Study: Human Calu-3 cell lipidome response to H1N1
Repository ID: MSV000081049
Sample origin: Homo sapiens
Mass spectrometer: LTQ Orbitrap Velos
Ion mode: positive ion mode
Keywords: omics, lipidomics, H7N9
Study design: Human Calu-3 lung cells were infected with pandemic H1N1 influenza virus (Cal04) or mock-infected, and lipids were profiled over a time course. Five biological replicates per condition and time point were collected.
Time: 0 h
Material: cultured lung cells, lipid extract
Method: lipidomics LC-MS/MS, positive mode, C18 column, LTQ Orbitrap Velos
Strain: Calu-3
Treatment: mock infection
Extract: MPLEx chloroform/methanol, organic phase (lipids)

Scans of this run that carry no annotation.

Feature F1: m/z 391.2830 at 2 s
strong (>30%): 279.0798 148.9520
medium (5-30%): 261.0127 166.9690 113.0285 71.0407

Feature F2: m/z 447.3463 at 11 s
strong (>30%): 431.0969 307.1659 289.2199 141.0639
medium (5-30%): 429.9158 428.9995 406.7781 405.8018 148.9741
weak (<5%): 385.1269

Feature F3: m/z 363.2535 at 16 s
strong (>30%): 247.0777 99.0541
medium (5-30%): 346.0234 344.9272 265.0676 149.0203

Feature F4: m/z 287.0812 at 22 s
strong (>30%): 177.0288
medium (5-30%): 269.2231

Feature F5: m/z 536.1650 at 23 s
strong (>30%): 415.0366 299.0613 281.0508 149.0448
medium (5-30%): 359.0282 344.9769 341.0173 326.9646 239.0938 225.0420 223.0632 221.0839 167.0553
weak (<5%): 147.0657

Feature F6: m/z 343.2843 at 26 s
strong (>30%): 325.0162 231.0676
medium (5-30%): 327.0771 326.0679 307.8762 301.9048 300.2771 297.3329 282.9558 257.8435 243.1039 240.1565 225.0550 118.9953 101.0628
weak (<5%): 313.0573 302.9521 285.0385 269.1669 202.9699

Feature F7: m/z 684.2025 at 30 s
strong (>30%): 429.0869 359.0279 355.0696 341.0176 221.0841
medium (5-30%): 418.9926 400.9850 299.0637 285.0097 281.0516 239.0943 225.0425 149.0448
weak (<5%): 399.4611 350.8820 324.9891 223.0629

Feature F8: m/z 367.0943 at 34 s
strong (>30%): 340.0263 308.9278
medium (5-30%): 349.1439

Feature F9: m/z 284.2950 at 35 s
strong (>30%): 284.2916 267.1788 266.0723
medium (5-30%): 256.2764 254.9466 249.2199 248.1194 242.8932 242.1393 239.7405 239.0240 226.1893 224.1690 222.9613 187.0415 184.9358 184.2095 157.0901
weak (<5%): 238.2600 235.8372

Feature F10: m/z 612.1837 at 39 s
strong (>30%): 357.0678 356.0703 355.0700 221.0842
medium (5-30%): 577.2698 568.5253 420.9967 417.0386 402.9823 401.9954 301.0586 299.0626 287.0065 286.0148 285.0092 283.0474 281.0540 267.7638 239.0957 223.0812 149.0445 115.9350

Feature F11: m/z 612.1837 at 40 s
strong (>30%): 357.0443 356.0578 355.0378
medium (5-30%): 595.1070 593.9700 579.1219 373.1880
weak (<5%): 281.0940 221.0868

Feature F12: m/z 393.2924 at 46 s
strong (>30%): 375.9467 375.1675 281.1495 280.1300 150.9531 150.0233 149.0956 113.0583
medium (5-30%): 357.3102 352.9992 349.0592 334.0395 333.1385 331.1172 306.0656 279.1495 263.0534 262.1826 168.9900 168.0379 167.1086 114.1499
